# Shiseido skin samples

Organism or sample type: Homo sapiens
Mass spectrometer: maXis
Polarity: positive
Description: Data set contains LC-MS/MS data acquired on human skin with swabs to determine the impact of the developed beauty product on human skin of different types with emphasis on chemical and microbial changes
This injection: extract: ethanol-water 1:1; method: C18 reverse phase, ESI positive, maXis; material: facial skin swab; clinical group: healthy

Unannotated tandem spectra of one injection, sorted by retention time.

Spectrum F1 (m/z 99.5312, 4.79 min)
strong (>30%): 88.0241
medium (5-30%): 79.0157 88.1117 91.0315 97.0293

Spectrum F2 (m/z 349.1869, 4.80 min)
strong (>30%): 255.1157 349.1867
medium (5-30%): 167.0651 171.1230 211.0946 233.1019 234.1078 235.9031 262.0192 263.0740 287.1985 290.9066 299.9135 300.8498 301.2827 306.8643 308.9127 312.8758 319.8660 320.8990 331.9007 347.1966

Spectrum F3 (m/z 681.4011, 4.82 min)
strong (>30%): 681.4052
medium (5-30%): 679.4222
weak (<5%): 117.0939 133.0821 202.1145 233.0670 243.1526 334.8452 452.2420 461.3127 503.2475 508.0781 534.7997 537.2820 542.7306 561.1134 571.2194 644.1185 660.0101 662.7273 671.4148 678.3964

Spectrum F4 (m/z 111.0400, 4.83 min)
strong (>30%): 74.9727 79.0250 87.0040 99.0109 100.0318

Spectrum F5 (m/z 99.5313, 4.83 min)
strong (>30%): 79.0184 88.0243 97.0309
medium (5-30%): 77.9990 83.9123 90.9028 97.0043

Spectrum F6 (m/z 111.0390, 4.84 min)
strong (>30%): 88.0223 90.0107 96.0058 97.9889

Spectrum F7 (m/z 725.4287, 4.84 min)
strong (>30%): 462.7881 521.7966 556.8259 578.6005 579.0916 581.3042 670.7429 723.4603
medium (5-30%): 137.0531 288.9209 307.8300 384.9763 402.7633 505.5975 541.7798 580.4426 602.0294 631.8543 662.7374 676.7197 682.2899 722.5149

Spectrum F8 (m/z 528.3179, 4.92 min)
strong (>30%): 528.3165
medium (5-30%): 103.0780 117.0964 133.0867 147.1024 177.1168 253.1567 417.2572 507.5005
weak (<5%): 144.0604 161.1219 190.1191 191.1286 196.1234 209.1400 235.1440 359.2067 404.4897 482.4829 507.2935 525.5505 525.8284

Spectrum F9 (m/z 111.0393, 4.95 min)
strong (>30%): 88.0232 97.0265 100.0333
medium (5-30%): 81.9270 87.0028 97.0095 99.0136
weak (<5%): 109.0449

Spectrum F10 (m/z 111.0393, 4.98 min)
strong (>30%): 87.0020 88.0246 89.0280 97.0283 100.0324
medium (5-30%): 76.9444 97.9952

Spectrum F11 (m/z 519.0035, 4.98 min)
strong (>30%): 498.4912 507.4939
medium (5-30%): 111.0816 185.9543 236.9687 288.8694 315.8463 321.9379 333.8388 361.3045 361.7088 386.4778 395.4808 424.4730 489.5099 498.9913 500.1831 500.4638 507.2455 507.6533 510.8652 517.1358

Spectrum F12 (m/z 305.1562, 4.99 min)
strong (>30%): 305.1569
medium (5-30%): 183.0058 240.8926 241.2755 268.2609 269.2625 276.1246 286.2714
weak (<5%): 153.0144 178.1739 202.1030 205.0363 222.0946 228.9065 229.0905 229.2084 249.0616 256.2699 258.8846 287.2857 293.9350 303.1881

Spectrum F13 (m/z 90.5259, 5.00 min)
strong (>30%): 79.0189
medium (5-30%): 88.0385 88.5239

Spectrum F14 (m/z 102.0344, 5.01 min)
strong (>30%): 79.0202 84.9582 88.0241 97.0279
medium (5-30%): 97.0451 100.0332

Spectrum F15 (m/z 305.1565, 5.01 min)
strong (>30%): 305.1576
medium (5-30%): 93.0675 109.1038 150.0446 165.0851 183.1000 196.9148 213.9162 222.1292 234.1365 267.9163 286.2750
weak (<5%): 149.0112 160.9167 201.0120 225.1194 240.0534 243.1082 250.2449 250.9152 256.2643 268.2671

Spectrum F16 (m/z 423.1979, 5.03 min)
strong (>30%): 421.2464 423.1995
medium (5-30%): 135.0826 175.0679 191.0542 196.1239 211.1077 215.1117 239.9317 245.0737 255.1276 290.0088 299.1615 309.1703 325.6649 327.2130 328.1797 341.8590 344.8544 350.7078 383.2755 415.2375

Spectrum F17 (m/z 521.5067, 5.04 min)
strong (>30%): 103.0765 133.0850 177.1141 498.4904 507.4955
medium (5-30%): 117.0909 147.0995 151.0775 173.1000 210.1127 213.1139 223.1669 235.1547 240.1395 250.1340 271.9269 325.3168 378.7165 387.8891 395.4825 506.8207 508.0106

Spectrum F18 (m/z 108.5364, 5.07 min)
strong (>30%): 79.0178 90.5263 98.5115 99.5325
medium (5-30%): 79.5290 89.5085 95.0124
weak (<5%): 97.0270 97.4123

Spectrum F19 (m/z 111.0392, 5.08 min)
strong (>30%): 79.0179 88.0218 91.0292 92.9392 97.0270

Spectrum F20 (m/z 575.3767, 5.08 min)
strong (>30%): 575.3776
medium (5-30%): 89.0604 103.0759 117.0915 133.0875 147.1040 177.1133 191.1282 261.1004
weak (<5%): 87.0414 145.0877 161.1175 180.1017 275.1503 279.1880 299.1569 359.2015 366.2082 372.2032 452.7718 453.7098 562.7688

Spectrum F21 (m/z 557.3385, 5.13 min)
strong (>30%): 557.3403
medium (5-30%): 103.0832 117.0921 133.0881 147.1017 554.3351 554.8345 555.3228 555.6676
weak (<5%): 177.1151 221.0773 244.9049 252.1882 272.8897 285.1687 404.1697 447.2456 481.3106 500.5988 536.7947 546.2686 554.6999

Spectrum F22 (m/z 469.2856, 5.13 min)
strong (>30%): 469.2902
medium (5-30%): 102.0694 117.0938 151.1223 194.1238 310.9129 325.8382 378.3755 392.8362 396.8457 428.8391 448.8556 466.2820 466.7625 466.8771
weak (<5%): 177.1276 312.8377 325.3175 351.8700 375.8966 450.9193 466.2509

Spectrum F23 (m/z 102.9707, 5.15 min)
strong (>30%): 84.9600 88.0225
medium (5-30%): 85.9670 97.0268 101.0245
weak (<5%): 102.9702

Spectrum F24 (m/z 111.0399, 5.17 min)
strong (>30%): 79.0202 88.0236 97.0278 100.0336
medium (5-30%): 87.0033 91.0272 92.9470 99.0114 102.0355 109.0383
weak (<5%): 106.8696

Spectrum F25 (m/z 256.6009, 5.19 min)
strong (>30%): 135.0794 178.0584 179.0599 227.0601 236.0890 245.0947 254.0956
medium (5-30%): 98.9743 112.9903 119.0842 125.0899 140.9841 160.0386 169.0484 193.0549 209.0511 221.9221 223.9267 227.0816 237.2147 245.1873 255.0986

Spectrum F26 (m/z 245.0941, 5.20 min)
strong (>30%): 245.0954
medium (5-30%): 99.0795 135.0761 169.0533 171.0320 173.0143 178.0562 181.0721 191.0208 221.0254 221.1455 227.0841

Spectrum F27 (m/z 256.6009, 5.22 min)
strong (>30%): 98.9753 113.0409 119.0868 158.9972 169.0584 178.0606 183.1189 192.0196 195.0249 223.9283 239.1472 245.0915 254.0973
medium (5-30%): 110.9732 135.0813 155.1078 165.0945 171.0974 185.0098 230.1372 236.0833 254.9647

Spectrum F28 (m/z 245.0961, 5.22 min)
strong (>30%): 245.0999
medium (5-30%): 151.1260 159.0779 178.0604 205.1432 210.9527 214.1479 221.9159 233.1601
weak (<5%): 191.0161 204.0202 216.8314

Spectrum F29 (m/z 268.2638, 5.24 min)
strong (>30%): 268.2629
medium (5-30%): 137.1306 173.0102 175.1203 194.9122 202.1125 214.9140 222.9374 232.9227 239.1465 240.8936 247.0784 248.9418 250.9436 251.9606 258.9109 259.9205 265.9211
weak (<5%): 236.0861 250.9036 254.9004

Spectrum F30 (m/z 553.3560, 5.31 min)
strong (>30%): 89.0607 103.0762 117.0910 131.0948 147.1009 281.1918 301.1610 550.3405 551.3140
medium (5-30%): 158.0895 174.1262 193.1334 249.1585 259.1163 267.1778 340.1235 395.2662 436.3730 469.1357 495.1175 504.5297 550.8148
